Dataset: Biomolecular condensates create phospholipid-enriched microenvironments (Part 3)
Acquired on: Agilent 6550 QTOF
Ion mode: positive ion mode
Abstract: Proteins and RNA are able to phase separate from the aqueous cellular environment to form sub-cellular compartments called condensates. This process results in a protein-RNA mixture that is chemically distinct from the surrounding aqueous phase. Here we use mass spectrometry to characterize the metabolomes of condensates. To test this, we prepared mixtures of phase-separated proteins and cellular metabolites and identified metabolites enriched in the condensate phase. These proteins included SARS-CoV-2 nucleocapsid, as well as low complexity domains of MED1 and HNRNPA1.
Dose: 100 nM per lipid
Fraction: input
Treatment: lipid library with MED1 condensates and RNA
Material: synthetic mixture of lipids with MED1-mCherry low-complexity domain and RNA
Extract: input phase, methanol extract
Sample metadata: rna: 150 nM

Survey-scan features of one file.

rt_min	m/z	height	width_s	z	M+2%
1.63	471.379	7.6e4	5	1	-
1.63	327.179	5.7e4	5	-	-
1.65	510.437	2.3e5	4	1	-
1.65	502.374	1.7e5	5	1	-
1.65	200.164	8.1e4	5	-	-
1.65	311.203	7.6e4	8	1	-
1.65	444.379	6.7e4	22	1	-
1.65	524.452	4.9e4	4	-	-
1.65	580.441	4.4e4	4	-	-
1.66	482.406	1.0e6	4	1	5
1.66	181.026	4.3e5	4	-	-
1.66	514.055	3.8e5	4	1	27
1.66	518.361	1.8e5	4	1	-
1.66	198.052	1.3e5	4	-	-
1.66	496.421	7.8e4	4	-	-
1.66	360.042	6.4e4	5	-	-
1.66	386.326	4.2e4	11	1	-
1.68	362.058	8.2e5	4	1	18
1.68	208.046	5.5e5	4	-	-
1.68	569.097	4.3e5	4	1	27
1.68	291.180	3.8e5	5	-	-
1.68	554.462	2.4e5	4	1	-
1.68	179.019	2.1e5	4	-	-
1.68	468.389	2.1e5	4	-	-
1.68	546.399	2.0e5	4	-	-
1.68	435.315	6.6e4	9	-	-
1.68	313.162	5.3e4	3	-	-
1.68	239.079	5.2e4	4	-	-
1.68	101.059	4.7e4	6	-	-
1.70	343.259	9.4e5	3	1	-
1.70	526.431	9.2e5	4	1	-
1.70	570.458	8.3e5	4	1	-
1.70	728.588	1.7e5	3	-	-
1.70	154.086	9.8e4	51	-	-
1.70	540.444	7.5e4	4	-	-
1.70	584.472	5.9e4	3	-	-
1.71	614.484	4.7e5	4	1	-
1.71	257.222	1.3e5	5	-	-
1.71	220.169	8.3e4	13	-	-
1.71	700.557	6.7e4	4	-	-
